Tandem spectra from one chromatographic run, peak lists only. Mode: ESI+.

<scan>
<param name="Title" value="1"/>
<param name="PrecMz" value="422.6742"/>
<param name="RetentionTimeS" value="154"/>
<mz_values>160.042 161.043 273.142 114.037 162.018 333.152 130.083 255.135 305.157 159.995</mz_values>
<intensity_values>100 16 13 11 6 6 6 5 5 4</intensity_values>
</scan>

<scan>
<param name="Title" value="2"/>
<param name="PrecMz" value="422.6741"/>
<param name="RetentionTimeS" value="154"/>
<mz_values>160.042 114.034 115.084 225.123 84.081 312.155 273.145 248.139 161.044 106.066</mz_values>
<intensity_values>100 15 11 8 6 6 6 5 5 5</intensity_values>
</scan>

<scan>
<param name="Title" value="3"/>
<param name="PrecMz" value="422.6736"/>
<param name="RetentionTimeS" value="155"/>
<mz_values>160.042 114.037 273.144 248.139 225.124 161.044 276.129 115.085 298.156 162.038</mz_values>
<intensity_values>100 17 11 10 7 6 6 6 5 5</intensity_values>
</scan>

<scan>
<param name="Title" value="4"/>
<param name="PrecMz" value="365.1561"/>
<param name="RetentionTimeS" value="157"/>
<mz_values>363.162 365.158 305.152 306.117 363.257 207.064 215.067 117.995 251.085 155.001</mz_values>
<intensity_values>100 53 8 4 4 3 3 2 2 2</intensity_values>
</scan>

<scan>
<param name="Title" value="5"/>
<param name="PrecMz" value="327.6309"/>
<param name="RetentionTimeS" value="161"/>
<mz_values>160.043 106.063 147.115 84.081 114.037 141.101 130.087 159.038 204.133 89.057</mz_values>
<intensity_values>100 48 37 32 24 24 22 21 17 14</intensity_values>
</scan>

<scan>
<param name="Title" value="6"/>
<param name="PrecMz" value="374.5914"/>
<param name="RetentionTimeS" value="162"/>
<mz_values>241.031 160.043 106.063 333.088 151.985 114.037 201.063 118.063 264.093 133.060</mz_values>
<intensity_values>100 89 59 49 35 18 18 18 18 16</intensity_values>
</scan>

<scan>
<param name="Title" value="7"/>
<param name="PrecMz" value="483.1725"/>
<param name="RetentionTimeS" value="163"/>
<mz_values>324.137 174.058 106.064 483.174 307.111 191.084 325.141 350.117 128.053 438.180</mz_values>
<intensity_values>100 34 30 29 22 21 18 18 17 16</intensity_values>
</scan>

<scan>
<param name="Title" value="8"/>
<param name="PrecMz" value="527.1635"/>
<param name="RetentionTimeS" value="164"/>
<mz_values>324.137 482.171 106.064 333.090 292.093 174.058 350.117 325.141 264.098 307.111</mz_values>
<intensity_values>100 43 28 23 21 20 17 17 17 16</intensity_values>
</scan>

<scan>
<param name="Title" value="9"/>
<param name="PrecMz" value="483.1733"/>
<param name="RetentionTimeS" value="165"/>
<mz_values>324.138 106.065 307.111 174.060 325.140 191.085 483.171 350.118 438.184 128.054</mz_values>
<intensity_values>100 29 26 25 23 21 21 17 16 15</intensity_values>
</scan>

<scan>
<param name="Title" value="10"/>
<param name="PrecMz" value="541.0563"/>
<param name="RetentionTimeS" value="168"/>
<mz_values>271.032 156.011 272.035 273.029 116.027 157.014 108.047 158.005 177.974 92.049</mz_values>
<intensity_values>100 49 13 8 4 3 2 2 1 1</intensity_values>
</scan>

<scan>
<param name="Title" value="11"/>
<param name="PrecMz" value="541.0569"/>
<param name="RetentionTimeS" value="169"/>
<mz_values>271.031 156.011 272.033 273.029 157.014 158.007 108.045 116.028 92.049</mz_values>
<intensity_values>100 41 13 8 4 3 2 2 1</intensity_values>
</scan>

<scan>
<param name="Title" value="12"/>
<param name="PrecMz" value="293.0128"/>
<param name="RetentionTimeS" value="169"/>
<mz_values>293.015 102.090 206.131 202.114 177.066 123.118 251.015 266.054 193.138 252.134</mz_values>
<intensity_values>100 14 10 8 7 5 5 5 5 5</intensity_values>
</scan>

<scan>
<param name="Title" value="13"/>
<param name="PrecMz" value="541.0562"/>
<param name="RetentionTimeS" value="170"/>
<mz_values>271.031 156.011 272.034 273.028 157.011 158.006 116.029 270.970 93.051 274.028</mz_values>
<intensity_values>100 35 15 11 4 3 3 2 1 1</intensity_values>
</scan>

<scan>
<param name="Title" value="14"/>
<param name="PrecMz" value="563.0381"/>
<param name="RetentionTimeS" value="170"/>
<mz_values>293.013 294.014 295.010 311.033 324.846 295.112 295.153 515.912 296.184 279.101</mz_values>
<intensity_values>100 24 17 8 7 6 6 6 6 5</intensity_values>
</scan>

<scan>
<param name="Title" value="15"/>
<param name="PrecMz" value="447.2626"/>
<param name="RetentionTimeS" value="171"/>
<mz_values>429.233 103.037 89.058 133.085 177.114 430.239 87.044 447.264 235.118 431.234</mz_values>
<intensity_values>100 33 25 20 16 14 12 9 8 8</intensity_values>
</scan>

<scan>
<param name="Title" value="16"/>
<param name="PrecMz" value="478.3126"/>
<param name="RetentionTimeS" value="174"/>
<mz_values>459.281 476.307 133.085 89.059 460.284 177.111 221.138 461.289 178.114 131.070</mz_values>
<intensity_values>100 52 47 40 23 22 9 6 4 3</intensity_values>
</scan>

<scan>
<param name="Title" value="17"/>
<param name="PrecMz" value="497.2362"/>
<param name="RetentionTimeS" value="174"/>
<mz_values>497.237 495.237 106.067 241.003 266.083 102.053 311.197 136.907 481.093 443.110</mz_values>
<intensity_values>100 13 9 6 6 5 4 4 4 4</intensity_values>
</scan>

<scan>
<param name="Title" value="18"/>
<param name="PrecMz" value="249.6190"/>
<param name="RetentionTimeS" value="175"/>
<mz_values>227.105 145.017 233.070 163.028 189.033 207.054 183.077 174.069 161.060 226.090</mz_values>
<intensity_values>100 51 41 29 28 27 23 22 20 20</intensity_values>
</scan>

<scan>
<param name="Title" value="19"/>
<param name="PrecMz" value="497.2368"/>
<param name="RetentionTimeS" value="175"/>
<mz_values>495.243 497.233 437.238 438.237 106.066 358.900 375.207 130.997 465.525 424.720</mz_values>
<intensity_values>100 21 12 2 1 1 1 1 1 1</intensity_values>
</scan>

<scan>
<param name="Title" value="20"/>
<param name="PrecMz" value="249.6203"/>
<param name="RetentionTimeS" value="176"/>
<mz_values>233.070 207.051 205.090 227.112 163.030 234.037 206.071 161.061 189.036 226.784</mz_values>
<intensity_values>100 92 87 54 53 50 49 46 43 42</intensity_values>
</scan>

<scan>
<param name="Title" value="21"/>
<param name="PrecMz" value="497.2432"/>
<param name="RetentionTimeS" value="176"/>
<mz_values>495.241 497.245 437.238 439.243 438.239 494.953 437.195</mz_values>
<intensity_values>100 14 12 2 2 1 1</intensity_values>
</scan>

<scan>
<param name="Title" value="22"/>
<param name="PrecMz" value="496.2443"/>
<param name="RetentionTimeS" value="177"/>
<mz_values>496.244 437.232 188.101 235.039 438.260 86.060 410.047 184.040 350.169 366.888</mz_values>
<intensity_values>100 33 9 8 8 8 8 7 7 6</intensity_values>
</scan>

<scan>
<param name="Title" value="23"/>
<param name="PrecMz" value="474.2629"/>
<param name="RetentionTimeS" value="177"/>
<mz_values>459.273 89.060 133.085 177.113 147.063 283.174 333.072 449.030 221.138 411.211</mz_values>
<intensity_values>100 57 46 29 20 16 10 10 9 9</intensity_values>
</scan>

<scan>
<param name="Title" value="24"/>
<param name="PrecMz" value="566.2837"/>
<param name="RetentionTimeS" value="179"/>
<mz_values>566.290 106.063 350.119 405.070 351.118 144.079 253.100 441.259 187.053 327.111</mz_values>
<intensity_values>100 44 37 24 17 16 16 15 14 13</intensity_values>
</scan>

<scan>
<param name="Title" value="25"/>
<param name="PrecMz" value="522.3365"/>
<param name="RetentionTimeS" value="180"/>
<mz_values>503.307 520.333 133.085 89.059 504.310 177.111 221.138 522.336 265.163 505.311</mz_values>
<intensity_values>100 96 38 28 22 18 7 6 4 4</intensity_values>
</scan>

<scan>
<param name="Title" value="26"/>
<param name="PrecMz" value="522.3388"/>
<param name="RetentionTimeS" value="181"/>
<mz_values>503.307 520.333 133.086 89.059 504.307 177.112 221.139 505.312 522.339 265.162</mz_values>
<intensity_values>100 95 34 31 24 17 8 8 4 3</intensity_values>
</scan>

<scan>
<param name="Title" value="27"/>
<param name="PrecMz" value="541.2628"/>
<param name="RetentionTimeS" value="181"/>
<mz_values>539.268 541.267 481.261 482.268 481.216 331.301 337.683 382.159 474.077 514.151</mz_values>
<intensity_values>100 20 9 4 3 2 2 2 2 2</intensity_values>
</scan>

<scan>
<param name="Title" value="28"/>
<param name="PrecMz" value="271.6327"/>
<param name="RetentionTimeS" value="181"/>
<mz_values>156.008 249.116 189.044 145.019 181.032 251.074 161.067 172.954 183.077 116.022</mz_values>
<intensity_values>100 50 39 34 28 25 24 24 22 21</intensity_values>
</scan>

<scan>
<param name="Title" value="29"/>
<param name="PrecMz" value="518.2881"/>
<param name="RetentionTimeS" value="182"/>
<mz_values>503.303 89.059 133.085 504.306 103.037 177.114 191.093 175.099 235.120 415.263</mz_values>
<intensity_values>100 80 73 34 28 24 13 12 11 10</intensity_values>
</scan>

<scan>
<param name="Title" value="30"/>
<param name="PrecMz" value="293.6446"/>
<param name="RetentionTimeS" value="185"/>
<mz_values>233.068 174.070 189.040 205.087 271.137 183.080 277.095 177.119 187.023 155.014</mz_values>
<intensity_values>100 54 53 49 49 32 28 27 27 26</intensity_values>
</scan>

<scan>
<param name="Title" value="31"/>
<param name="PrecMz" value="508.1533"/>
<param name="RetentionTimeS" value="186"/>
<mz_values>350.114 106.064 160.043 264.100 351.116 174.056 292.088 192.046 327.118 159.039</mz_values>
<intensity_values>100 36 36 31 20 19 13 12 10 10</intensity_values>
</scan>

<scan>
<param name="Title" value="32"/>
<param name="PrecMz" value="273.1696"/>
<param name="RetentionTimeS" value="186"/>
<mz_values>273.168 89.059 176.946 261.064 242.808 95.015 228.075 207.053 142.028 235.134</mz_values>
<intensity_values>100 13 10 10 10 9 8 7 7 6</intensity_values>
</scan>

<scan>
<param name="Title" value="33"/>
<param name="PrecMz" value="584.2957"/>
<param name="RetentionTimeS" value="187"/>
<mz_values>584.294 525.289 526.294 527.289 221.099 338.689 491.717 478.986 191.995 295.078</mz_values>
<intensity_values>100 63 8 6 5 5 5 5 5 5</intensity_values>
</scan>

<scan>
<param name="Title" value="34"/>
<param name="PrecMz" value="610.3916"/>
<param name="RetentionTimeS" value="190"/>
<mz_values>608.386 591.358 133.085 89.059 177.112 592.362 610.392 221.140 593.361 265.164</mz_values>
<intensity_values>100 39 31 29 13 11 5 4 3 3</intensity_values>
</scan>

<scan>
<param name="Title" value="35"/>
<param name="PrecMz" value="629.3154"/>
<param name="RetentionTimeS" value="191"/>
<mz_values>627.322 629.316 569.310 570.319 426.980 554.057 456.996 626.039 122.085 626.559</mz_values>
<intensity_values>100 30 14 3 3 3 2 2 2 2</intensity_values>
</scan>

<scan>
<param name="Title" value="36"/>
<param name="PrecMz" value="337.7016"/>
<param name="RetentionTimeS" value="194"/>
<mz_values>166.090 144.077 133.085 188.100 89.059 277.096 315.162 329.191 207.054 210.119</mz_values>
<intensity_values>100 76 74 57 54 52 46 46 34 33</intensity_values>
</scan>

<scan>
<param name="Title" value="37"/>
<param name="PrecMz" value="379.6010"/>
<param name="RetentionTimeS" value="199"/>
<mz_values>143.079 160.042 241.029 333.087 336.061 161.041 132.044 133.083 195.024 201.064</mz_values>
<intensity_values>100 85 59 21 17 16 11 9 9 7</intensity_values>
</scan>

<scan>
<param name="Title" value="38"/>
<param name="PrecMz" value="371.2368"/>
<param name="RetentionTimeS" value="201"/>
<mz_values>89.058 133.084 177.112 124.079 369.178 309.191 221.139 144.077 362.726 87.043</mz_values>
<intensity_values>100 68 36 17 16 15 14 14 12 11</intensity_values>
</scan>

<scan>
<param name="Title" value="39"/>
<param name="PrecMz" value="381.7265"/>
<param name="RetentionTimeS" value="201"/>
<mz_values>89.058 133.084 373.215 166.087 144.073 210.114 232.131 177.114 188.106 333.094</mz_values>
<intensity_values>100 87 63 43 39 37 36 34 31 25</intensity_values>
</scan>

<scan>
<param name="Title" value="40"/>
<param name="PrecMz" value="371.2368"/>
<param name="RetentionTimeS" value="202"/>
<mz_values>89.058 133.086 177.112 155.101 221.139 188.101 166.089 190.117 144.079 199.130</mz_values>
<intensity_values>100 68 34 25 24 23 18 16 16 13</intensity_values>
</scan>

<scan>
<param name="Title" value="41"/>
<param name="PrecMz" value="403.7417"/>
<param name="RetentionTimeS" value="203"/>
<mz_values>89.059 166.088 177.113 133.084 232.135 395.228 384.233 210.117 254.143 276.156</mz_values>
<intensity_values>100 46 45 40 31 31 27 25 23 22</intensity_values>
</scan>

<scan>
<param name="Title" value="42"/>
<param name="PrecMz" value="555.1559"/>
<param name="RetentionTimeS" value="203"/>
<mz_values>165.062 143.082 372.099 350.118 530.137 236.068 337.110 133.090 89.060 115.051</mz_values>
<intensity_values>100 44 38 32 32 23 20 18 17 16</intensity_values>
</scan>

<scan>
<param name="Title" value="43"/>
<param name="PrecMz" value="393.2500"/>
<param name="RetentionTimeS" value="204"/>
<mz_values>133.086 177.114 89.059 199.125 166.090 102.069 391.201 175.099 384.246 160.042</mz_values>
<intensity_values>100 87 67 19 15 13 12 12 12 11</intensity_values>
</scan>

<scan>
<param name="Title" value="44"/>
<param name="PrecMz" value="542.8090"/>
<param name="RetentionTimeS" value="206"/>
<mz_values>89.059 133.087 534.792 393.211 201.066 534.288 244.784 540.179 499.651 155.104</mz_values>
<intensity_values>100 60 48 40 34 31 29 28 27 24</intensity_values>
</scan>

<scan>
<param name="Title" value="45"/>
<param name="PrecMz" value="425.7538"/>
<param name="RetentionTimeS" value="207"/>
<mz_values>133.085 89.057 417.243 210.117 188.104 276.159 254.140 232.130 417.742 177.115</mz_values>
<intensity_values>100 88 75 63 43 41 36 34 31 30</intensity_values>
</scan>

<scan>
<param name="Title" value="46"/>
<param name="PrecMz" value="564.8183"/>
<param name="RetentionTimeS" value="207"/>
<mz_values>556.305 89.058 557.311 545.820 545.320 133.085 305.153 556.812 177.106 393.207</mz_values>
<intensity_values>100 79 40 37 31 31 27 24 24 19</intensity_values>
</scan>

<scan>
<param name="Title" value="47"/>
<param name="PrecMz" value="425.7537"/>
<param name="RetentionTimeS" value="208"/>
<mz_values>133.085 188.103 417.238 210.118 166.089 89.058 177.110 144.077 155.099 221.138</mz_values>
<intensity_values>100 72 50 47 46 45 33 31 31 26</intensity_values>
</scan>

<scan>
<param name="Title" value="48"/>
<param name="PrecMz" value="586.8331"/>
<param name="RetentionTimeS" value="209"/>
<mz_values>578.326 578.825 89.059 133.085 349.175 437.235 177.114 327.173 195.121 576.353</mz_values>
<intensity_values>100 77 68 49 25 22 22 21 18 18</intensity_values>
</scan>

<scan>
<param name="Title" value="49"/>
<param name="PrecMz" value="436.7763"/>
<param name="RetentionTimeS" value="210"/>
<mz_values>133.085 89.058 177.112 435.224 144.078 221.139 155.102 166.088 146.096 188.102</mz_values>
<intensity_values>100 84 58 34 29 20 18 14 14 12</intensity_values>
</scan>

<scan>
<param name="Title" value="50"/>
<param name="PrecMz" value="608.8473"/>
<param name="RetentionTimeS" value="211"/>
<mz_values>600.340 133.085 600.833 89.059 598.353 601.845 305.160 597.850 589.350 393.211</mz_values>
<intensity_values>100 74 52 38 27 26 26 22 21 20</intensity_values>
</scan>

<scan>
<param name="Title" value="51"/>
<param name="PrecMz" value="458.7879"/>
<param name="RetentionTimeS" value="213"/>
<mz_values>89.058 133.085 177.111 144.075 221.138 166.092 199.126 457.229 188.104 243.149</mz_values>
<intensity_values>100 99 67 28 28 24 23 20 18 15</intensity_values>
</scan>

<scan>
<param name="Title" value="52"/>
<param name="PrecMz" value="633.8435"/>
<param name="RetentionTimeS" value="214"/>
<mz_values>633.837 133.084 622.351 630.331 630.843 622.849 631.353 89.059 481.260 623.368</mz_values>
<intensity_values>100 62 60 45 43 41 32 27 17 16</intensity_values>
</scan>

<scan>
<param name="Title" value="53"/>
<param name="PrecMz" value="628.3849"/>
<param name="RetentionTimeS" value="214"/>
<mz_values>622.344 133.086 611.363 89.057 622.851 623.345 611.849 261.134 620.379 619.874</mz_values>
<intensity_values>100 63 56 44 39 36 28 26 24 24</intensity_values>
</scan>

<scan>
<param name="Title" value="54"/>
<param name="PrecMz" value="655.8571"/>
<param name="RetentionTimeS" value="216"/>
<mz_values>655.853 644.864 644.358 133.083 652.850 653.365 89.059 652.345 393.209 437.231</mz_values>
<intensity_values>100 61 53 33 32 27 27 22 17 14</intensity_values>
</scan>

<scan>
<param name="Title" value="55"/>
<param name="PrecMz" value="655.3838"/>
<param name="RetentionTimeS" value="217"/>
<mz_values>133.085 89.058 177.111 644.357 652.850 652.344 644.858 653.369 645.355 99.043</mz_values>
<intensity_values>100 81 81 59 55 52 31 23 21 19</intensity_values>
</scan>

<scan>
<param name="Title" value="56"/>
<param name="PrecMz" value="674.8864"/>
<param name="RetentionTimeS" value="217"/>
<mz_values>666.377 674.878 133.085 89.059 666.877 667.375 663.888 177.112 481.259 664.899</mz_values>
<intensity_values>100 57 56 48 46 39 27 23 20 20</intensity_values>
</scan>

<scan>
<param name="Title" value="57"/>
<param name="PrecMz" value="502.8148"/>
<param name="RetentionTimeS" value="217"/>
<mz_values>89.060 133.086 177.114 221.137 87.043 199.128 501.261 232.129 188.105 166.088</mz_values>
<intensity_values>100 86 76 33 30 26 25 23 21 16</intensity_values>
</scan>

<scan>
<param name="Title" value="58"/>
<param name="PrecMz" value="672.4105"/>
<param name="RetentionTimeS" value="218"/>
<mz_values>666.375 89.060 663.898 133.084 667.380 87.043 655.885 664.400 672.411 666.874</mz_values>
<intensity_values>100 95 55 39 31 29 27 23 21 17</intensity_values>
</scan>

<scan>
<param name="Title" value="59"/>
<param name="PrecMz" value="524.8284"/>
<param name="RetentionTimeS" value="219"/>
<mz_values>133.085 89.058 221.138 523.272 177.114 516.323 199.127 232.129 166.088 243.153</mz_values>
<intensity_values>100 91 55 51 46 37 28 25 22 21</intensity_values>
</scan>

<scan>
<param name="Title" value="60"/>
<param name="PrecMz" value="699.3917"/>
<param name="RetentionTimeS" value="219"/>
<mz_values>696.899 688.389 688.890 133.085 697.381 689.394 696.381 89.059 177.115 393.210</mz_values>
<intensity_values>100 93 63 56 42 41 38 22 21 20</intensity_values>
</scan>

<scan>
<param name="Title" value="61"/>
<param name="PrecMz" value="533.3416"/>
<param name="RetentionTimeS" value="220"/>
<mz_values>89.059 193.049 133.085 177.112 527.310 149.025 277.045 519.253 524.818 134.088</mz_values>
<intensity_values>100 96 75 52 40 36 28 28 27 26</intensity_values>
</scan>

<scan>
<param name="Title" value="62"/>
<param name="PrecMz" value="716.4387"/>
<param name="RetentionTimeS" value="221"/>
<mz_values>707.924 710.904 708.430 133.085 710.398 716.443 89.058 87.043 437.243 525.293</mz_values>
<intensity_values>100 97 85 72 62 57 40 39 32 32</intensity_values>
</scan>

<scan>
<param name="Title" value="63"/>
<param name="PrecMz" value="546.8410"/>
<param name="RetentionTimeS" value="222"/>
<mz_values>133.085 89.059 545.286 221.139 243.151 177.113 265.164 144.074 155.099 546.842</mz_values>
<intensity_values>100 99 58 48 34 29 22 21 17 15</intensity_values>
</scan>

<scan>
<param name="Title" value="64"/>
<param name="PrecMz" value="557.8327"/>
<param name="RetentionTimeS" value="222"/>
<mz_values>133.085 89.059 549.320 557.831 188.103 549.816 166.087 177.112 547.343 232.127</mz_values>
<intensity_values>100 89 75 73 46 45 44 42 40 39</intensity_values>
</scan>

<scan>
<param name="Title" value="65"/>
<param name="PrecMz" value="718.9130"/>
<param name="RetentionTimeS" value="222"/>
<mz_values>133.085 718.917 89.059 707.920 708.427 177.111 710.402 437.239 699.408 710.914</mz_values>
<intensity_values>100 44 37 36 35 34 30 28 24 19</intensity_values>
</scan>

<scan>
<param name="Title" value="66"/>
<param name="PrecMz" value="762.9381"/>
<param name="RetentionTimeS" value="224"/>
<mz_values>762.936 89.058 754.422 133.085 752.453 760.970 751.942 754.928 760.459 177.113</mz_values>
<intensity_values>100 94 58 55 52 45 44 39 32 26</intensity_values>
</scan>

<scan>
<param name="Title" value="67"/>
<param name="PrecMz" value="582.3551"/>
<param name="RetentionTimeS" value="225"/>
<mz_values>133.085 89.058 177.111 221.139 265.163 580.301 199.125 80.054 178.115 155.097</mz_values>
<intensity_values>100 79 65 33 26 20 20 18 17 15</intensity_values>
</scan>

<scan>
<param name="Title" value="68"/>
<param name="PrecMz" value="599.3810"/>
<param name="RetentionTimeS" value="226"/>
<mz_values>590.868 599.381 133.085 593.340 89.059 591.375 177.111 221.136 144.078 276.161</mz_values>
<intensity_values>100 89 72 66 54 52 48 31 27 25</intensity_values>
</scan>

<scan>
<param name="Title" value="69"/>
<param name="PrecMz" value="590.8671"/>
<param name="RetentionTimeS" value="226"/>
<mz_values>133.085 89.058 177.111 221.143 175.094 252.172 582.366 590.869 232.123 243.148</mz_values>
<intensity_values>100 99 65 36 27 24 22 21 20 19</intensity_values>
</scan>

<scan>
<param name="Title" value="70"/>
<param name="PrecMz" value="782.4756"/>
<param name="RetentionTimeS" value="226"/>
<mz_values>133.085 774.467 89.058 782.483 177.112 776.942 773.971 776.435 393.206 774.961</mz_values>
<intensity_values>100 58 55 49 43 33 29 28 27 20</intensity_values>
</scan>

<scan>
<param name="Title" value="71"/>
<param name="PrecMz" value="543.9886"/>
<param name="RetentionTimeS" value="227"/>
<mz_values>133.085 89.058 481.259 177.114 525.286 327.201 437.231 87.044 305.159 538.655</mz_values>
<intensity_values>100 89 23 23 20 19 19 19 18 17</intensity_values>
</scan>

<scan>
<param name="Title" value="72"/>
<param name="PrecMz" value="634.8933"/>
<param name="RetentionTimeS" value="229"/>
<mz_values>133.085 89.059 177.110 199.125 633.332 80.054 221.137 265.168 631.369 87.041</mz_values>
<intensity_values>100 85 54 38 37 35 29 19 15 15</intensity_values>
</scan>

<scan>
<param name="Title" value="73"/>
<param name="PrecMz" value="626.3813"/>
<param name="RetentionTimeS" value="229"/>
<mz_values>623.034 624.032 133.085 89.059 177.112 623.878 541.002 624.372 221.140 199.123</mz_values>
<intensity_values>100 24 11 10 9 8 8 6 6 6</intensity_values>
</scan>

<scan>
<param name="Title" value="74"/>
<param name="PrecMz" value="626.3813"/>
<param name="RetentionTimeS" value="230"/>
<mz_values>623.032 624.035 133.085 541.016 89.058 221.138 177.109 289.945 212.914 290.932</mz_values>
<intensity_values>100 34 20 17 14 13 11 7 7 6</intensity_values>
</scan>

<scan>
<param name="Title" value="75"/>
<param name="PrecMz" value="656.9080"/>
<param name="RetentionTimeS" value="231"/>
<mz_values>133.085 89.058 656.917 177.110 655.355 243.154 339.724 254.141 134.090 243.119</mz_values>
<intensity_values>100 56 56 36 27 20 19 18 17 14</intensity_values>
</scan>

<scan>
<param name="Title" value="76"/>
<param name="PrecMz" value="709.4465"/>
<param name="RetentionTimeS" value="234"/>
<mz_values>709.441 133.085 89.061 177.109 700.929 193.050 87.046 701.435 703.414 703.904</mz_values>
<intensity_values>100 66 49 42 41 37 25 25 24 21</intensity_values>
</scan>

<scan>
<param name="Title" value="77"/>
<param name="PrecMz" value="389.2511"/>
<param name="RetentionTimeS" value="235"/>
<mz_values>389.251 144.073 387.250 371.232 281.152 199.149 244.149 371.096 127.093 185.136</mz_values>
<intensity_values>100 7 6 6 5 5 5 5 4 4</intensity_values>
</scan>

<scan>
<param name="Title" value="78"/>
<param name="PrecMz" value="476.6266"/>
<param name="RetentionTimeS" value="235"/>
<mz_values>133.086 89.059 177.111 102.067 80.053 155.098 134.089 199.123 146.095 243.145</mz_values>
<intensity_values>100 80 58 36 25 19 19 15 10 9</intensity_values>
</scan>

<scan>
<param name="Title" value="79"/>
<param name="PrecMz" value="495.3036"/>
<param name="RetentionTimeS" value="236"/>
<mz_values>89.058 133.086 177.111 124.079 199.124 221.138 80.055 146.093 155.098 166.091</mz_values>
<intensity_values>100 94 50 42 38 31 29 28 27 26</intensity_values>
</scan>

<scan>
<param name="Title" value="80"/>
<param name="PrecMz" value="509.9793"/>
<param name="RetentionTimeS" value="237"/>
<mz_values>89.060 133.084 188.102 177.112 199.126 166.089 102.067 254.146 287.196 155.097</mz_values>
<intensity_values>100 86 43 39 34 27 24 22 18 18</intensity_values>
</scan>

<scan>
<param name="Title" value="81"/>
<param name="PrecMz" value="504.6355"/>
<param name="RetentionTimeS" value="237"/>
<mz_values>133.085 177.112 89.058 221.138 155.099 102.066 199.127 80.055 188.106 166.092</mz_values>
<intensity_values>100 47 43 43 30 24 20 17 16 14</intensity_values>
</scan>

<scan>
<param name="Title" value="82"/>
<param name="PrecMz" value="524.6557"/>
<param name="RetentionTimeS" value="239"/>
<mz_values>89.058 133.084 199.127 177.110 221.134 102.067 188.111 518.970 243.148 124.084</mz_values>
<intensity_values>100 68 27 23 22 18 13 12 12 11</intensity_values>
</scan>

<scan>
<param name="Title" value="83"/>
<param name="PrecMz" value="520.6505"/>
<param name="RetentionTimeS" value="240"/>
<mz_values>89.058 133.085 177.110 80.054 199.122 87.043 146.094 305.156 164.105 188.103</mz_values>
<intensity_values>100 56 51 42 31 27 22 18 15 15</intensity_values>
</scan>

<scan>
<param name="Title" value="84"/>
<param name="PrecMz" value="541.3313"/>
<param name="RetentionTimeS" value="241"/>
<mz_values>89.060 133.085 177.111 221.131 199.126 87.046 124.081 80.055 103.040 538.329</mz_values>
<intensity_values>100 85 72 26 21 19 19 16 15 13</intensity_values>
</scan>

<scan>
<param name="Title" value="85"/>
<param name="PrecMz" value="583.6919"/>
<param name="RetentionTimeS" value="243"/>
<mz_values>89.060 177.111 133.085 199.127 102.067 188.108 331.200 243.149 265.163 124.080</mz_values>
<intensity_values>100 89 60 49 34 32 27 27 23 20</intensity_values>
</scan>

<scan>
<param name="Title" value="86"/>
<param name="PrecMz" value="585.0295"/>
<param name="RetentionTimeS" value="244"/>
<mz_values>133.085 177.111 89.060 188.106 210.115 221.135 243.152 155.099 232.132 254.154</mz_values>
<intensity_values>100 46 41 24 20 17 15 13 12 12</intensity_values>
</scan>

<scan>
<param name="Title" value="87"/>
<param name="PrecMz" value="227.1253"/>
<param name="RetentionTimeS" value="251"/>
<mz_values>227.124 199.869 85.063 83.083 111.080 202.034 113.952 207.036 109.098</mz_values>
<intensity_values>100 5 5 4 4 4 4 4 3</intensity_values>
</scan>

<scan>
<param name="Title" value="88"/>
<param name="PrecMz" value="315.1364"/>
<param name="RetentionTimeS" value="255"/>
<mz_values>315.134 270.109 136.076 302.065 150.032 243.105 313.198 212.090 267.062 285.174</mz_values>
<intensity_values>100 15 14 14 12 11 10 10 10 10</intensity_values>
</scan>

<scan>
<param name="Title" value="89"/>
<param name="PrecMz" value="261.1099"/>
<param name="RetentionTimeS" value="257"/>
<mz_values>261.111 175.154 232.074 125.028 125.097 79.053 156.940 239.124 247.809 195.009</mz_values>
<intensity_values>100 11 9 8 8 8 8 8 7 7</intensity_values>
</scan>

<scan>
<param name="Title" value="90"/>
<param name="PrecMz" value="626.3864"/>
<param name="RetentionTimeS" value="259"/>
<mz_values>623.031 624.035 622.033 478.988 227.926 541.004 456.983 288.938 133.085 394.975</mz_values>
<intensity_values>100 22 10 8 7 7 6 6 5 5</intensity_values>
</scan>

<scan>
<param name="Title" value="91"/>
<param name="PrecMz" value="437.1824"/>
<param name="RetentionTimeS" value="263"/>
<mz_values>437.178 377.158 119.087 139.116 169.086 175.113 183.136 424.852 317.137 340.216</mz_values>
<intensity_values>100 13 13 11 10 10 10 8 8 8</intensity_values>
</scan>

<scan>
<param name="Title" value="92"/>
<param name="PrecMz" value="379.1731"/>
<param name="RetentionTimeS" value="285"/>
<mz_values>379.176 121.101 301.160 93.067 177.127 237.145 254.127 361.191 276.050 135.118</mz_values>
<intensity_values>100 49 43 22 16 12 12 11 11 10</intensity_values>
</scan>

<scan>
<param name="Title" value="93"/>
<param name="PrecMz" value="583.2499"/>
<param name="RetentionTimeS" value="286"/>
<mz_values>583.257 297.124 177.109 297.752 534.213 223.115 251.121 227.084 332.122 385.248</mz_values>
<intensity_values>100 28 24 17 14 14 12 12 12 12</intensity_values>
</scan>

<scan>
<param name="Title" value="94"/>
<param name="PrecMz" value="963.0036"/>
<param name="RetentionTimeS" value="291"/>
<mz_values>507.132 445.131 331.100 963.007 508.135 525.145 129.054 427.123 489.124 415.126</mz_values>
<intensity_values>100 38 37 35 24 17 16 13 13 11</intensity_values>
</scan>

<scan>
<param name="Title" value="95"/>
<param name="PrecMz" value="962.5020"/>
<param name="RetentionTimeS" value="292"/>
<mz_values>507.131 331.103 445.129 962.493 427.117 332.108 508.136 446.138 423.369 415.119</mz_values>
<intensity_values>100 51 40 25 24 23 15 15 13 12</intensity_values>
</scan>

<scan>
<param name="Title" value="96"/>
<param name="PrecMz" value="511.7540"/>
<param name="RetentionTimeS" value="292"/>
<mz_values>500.246 500.748 491.244 481.086 501.246 501.269 279.039 147.118 261.032 407.084</mz_values>
<intensity_values>100 66 25 17 17 14 10 9 7 7</intensity_values>
</scan>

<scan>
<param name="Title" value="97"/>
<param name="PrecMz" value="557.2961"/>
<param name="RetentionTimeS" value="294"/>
<mz_values>557.298 357.279 89.058 375.377 124.080 463.145 202.164 219.135 290.019 499.151</mz_values>
<intensity_values>100 51 17 14 13 12 11 11 10 10</intensity_values>
</scan>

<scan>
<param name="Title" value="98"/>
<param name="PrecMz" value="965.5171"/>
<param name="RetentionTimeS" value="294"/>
<mz_values>965.507 507.135 331.103 427.116 299.070 508.119 962.998 379.082 947.640 181.014</mz_values>
<intensity_values>100 38 13 7 7 4 4 4 4 3</intensity_values>
</scan>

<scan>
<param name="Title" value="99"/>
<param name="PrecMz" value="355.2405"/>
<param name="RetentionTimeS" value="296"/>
<mz_values>355.245 264.086 174.978 181.083 183.118 171.009 293.918 330.128 211.029 244.211</mz_values>
<intensity_values>100 11 8 8 7 7 7 7 6 6</intensity_values>
</scan>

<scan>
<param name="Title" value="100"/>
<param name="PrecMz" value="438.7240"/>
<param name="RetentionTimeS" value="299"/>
<mz_values>427.219 335.030 427.721 279.039 418.224 428.209 237.029 261.025 418.708 339.227</mz_values>
<intensity_values>100 39 33 14 14 12 12 11 8 7</intensity_values>
</scan>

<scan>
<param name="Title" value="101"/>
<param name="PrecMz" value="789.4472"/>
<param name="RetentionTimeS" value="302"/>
<mz_values>789.439 331.063 786.930 239.052 481.367 313.054 786.433 181.008 349.075 135.113</mz_values>
<intensity_values>100 35 12 11 8 8 7 5 4 3</intensity_values>
</scan>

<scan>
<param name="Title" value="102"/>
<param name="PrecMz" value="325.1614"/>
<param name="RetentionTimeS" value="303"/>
<mz_values>325.158 323.185 265.140 175.151 123.112 251.002 183.138 81.069 181.122 295.084</mz_values>
<intensity_values>100 14 12 9 9 7 7 7 6 6</intensity_values>
</scan>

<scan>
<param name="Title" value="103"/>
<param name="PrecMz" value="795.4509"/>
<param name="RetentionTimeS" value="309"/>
<mz_values>439.357 795.454 421.344 440.361 141.016 163.067 245.188 193.162 255.210 145.050</mz_values>
<intensity_values>100 69 61 61 32 27 21 19 19 17</intensity_values>
</scan>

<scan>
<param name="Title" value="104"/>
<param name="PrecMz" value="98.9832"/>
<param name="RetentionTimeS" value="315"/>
<mz_values>98.984 87.002 80.973</mz_values>
<intensity_values>100 17 4</intensity_values>
</scan>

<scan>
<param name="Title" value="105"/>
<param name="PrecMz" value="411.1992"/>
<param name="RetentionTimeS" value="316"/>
<mz_values>411.200 351.175 409.215 150.138 231.133 349.191 93.068 388.165 409.260 209.155</mz_values>
<intensity_values>100 16 13 8 8 8 7 7 6 6</intensity_values>
</scan>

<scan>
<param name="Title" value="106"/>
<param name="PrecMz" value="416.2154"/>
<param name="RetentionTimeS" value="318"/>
<mz_values>119.084 135.082 120.088 416.211 107.085 391.142 133.063 281.133 147.066 221.157</mz_values>
<intensity_values>100 17 13 7 5 5 4 3 3 2</intensity_values>
</scan>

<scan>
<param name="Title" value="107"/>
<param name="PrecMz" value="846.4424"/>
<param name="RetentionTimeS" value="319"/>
<mz_values>415.210 437.194 119.084 416.214 432.238 135.078 281.141 129.050 120.088 433.241</mz_values>
<intensity_values>100 89 80 45 33 30 21 12 10 9</intensity_values>
</scan>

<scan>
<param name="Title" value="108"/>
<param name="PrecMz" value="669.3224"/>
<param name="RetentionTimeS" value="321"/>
<mz_values>357.149 358.148 343.131 359.143 250.888 358.652 177.149 640.763 376.334 582.231</mz_values>
<intensity_values>100 20 13 11 8 8 8 8 7 7</intensity_values>
</scan>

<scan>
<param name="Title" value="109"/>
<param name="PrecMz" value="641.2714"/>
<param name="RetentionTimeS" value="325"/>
<mz_values>641.275 639.305 199.148 581.262 521.236 519.247 117.071 427.356 582.264 519.288</mz_values>
<intensity_values>100 74 27 26 21 18 16 13 13 11</intensity_values>
</scan>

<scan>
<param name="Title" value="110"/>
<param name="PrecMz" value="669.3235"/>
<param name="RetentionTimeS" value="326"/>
<mz_values>357.148 358.149 359.152 321.208 396.283 109.023 571.313 189.166 331.213 198.136</mz_values>
<intensity_values>100 34 12 9 8 8 8 7 7 7</intensity_values>
</scan>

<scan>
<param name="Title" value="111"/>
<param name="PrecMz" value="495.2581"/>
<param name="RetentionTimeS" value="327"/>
<mz_values>495.262 176.154 377.195 175.144 355.205 277.005 435.240 438.223 119.085 375.209</mz_values>
<intensity_values>100 22 22 17 16 16 15 14 14 13</intensity_values>
</scan>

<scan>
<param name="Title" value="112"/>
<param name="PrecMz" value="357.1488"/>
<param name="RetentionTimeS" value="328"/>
<mz_values>357.147 215.177 135.115 313.174 133.104 267.142 161.070 332.204 221.149 229.150</mz_values>
<intensity_values>100 16 12 8 8 7 7 6 6 6</intensity_values>
</scan>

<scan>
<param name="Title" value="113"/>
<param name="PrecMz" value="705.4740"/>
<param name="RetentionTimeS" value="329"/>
<mz_values>357.280 358.283 375.288 195.137 149.137 207.136 235.168 472.762 321.260 250.009</mz_values>
<intensity_values>100 27 13 8 8 7 7 6 6 5</intensity_values>
</scan>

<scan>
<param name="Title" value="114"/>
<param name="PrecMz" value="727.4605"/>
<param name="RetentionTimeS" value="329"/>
<mz_values>415.283 416.287 433.297 725.338 417.285 544.275 434.314 154.072 725.713 348.235</mz_values>
<intensity_values>100 31 23 13 9 6 6 6 6 6</intensity_values>
</scan>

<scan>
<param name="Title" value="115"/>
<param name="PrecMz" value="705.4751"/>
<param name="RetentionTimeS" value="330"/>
<mz_values>357.276 358.280 375.289 275.198 203.176 249.181 376.279 247.168 357.146 201.161</mz_values>
<intensity_values>100 35 11 9 7 6 5 5 5 5</intensity_values>
</scan>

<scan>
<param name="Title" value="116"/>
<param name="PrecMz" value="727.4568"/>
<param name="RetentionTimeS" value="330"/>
<mz_values>415.282 416.284 417.291 433.290 725.346 357.288 413.275 703.304 724.804 668.313</mz_values>
<intensity_values>100 28 13 11 7 6 4 4 4 3</intensity_values>
</scan>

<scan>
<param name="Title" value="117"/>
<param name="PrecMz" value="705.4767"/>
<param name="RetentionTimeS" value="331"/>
<mz_values>357.278 358.278 339.264 225.165 357.146 375.288 355.258 247.171 359.283 371.162</mz_values>
<intensity_values>100 31 17 11 11 9 8 8 7 7</intensity_values>
</scan>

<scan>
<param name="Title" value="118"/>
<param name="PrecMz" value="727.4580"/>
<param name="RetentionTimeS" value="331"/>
<mz_values>415.280 416.282 225.160 413.270 725.342 703.325 667.301 434.297 337.102 149.932</mz_values>
<intensity_values>100 33 24 18 14 12 11 10 10 7</intensity_values>
</scan>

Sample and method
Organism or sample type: Homo sapiens
Acquired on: maXis impact HD
This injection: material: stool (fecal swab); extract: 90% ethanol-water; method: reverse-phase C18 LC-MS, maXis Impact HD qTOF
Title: American Gut Phase 1 - Metabolomics
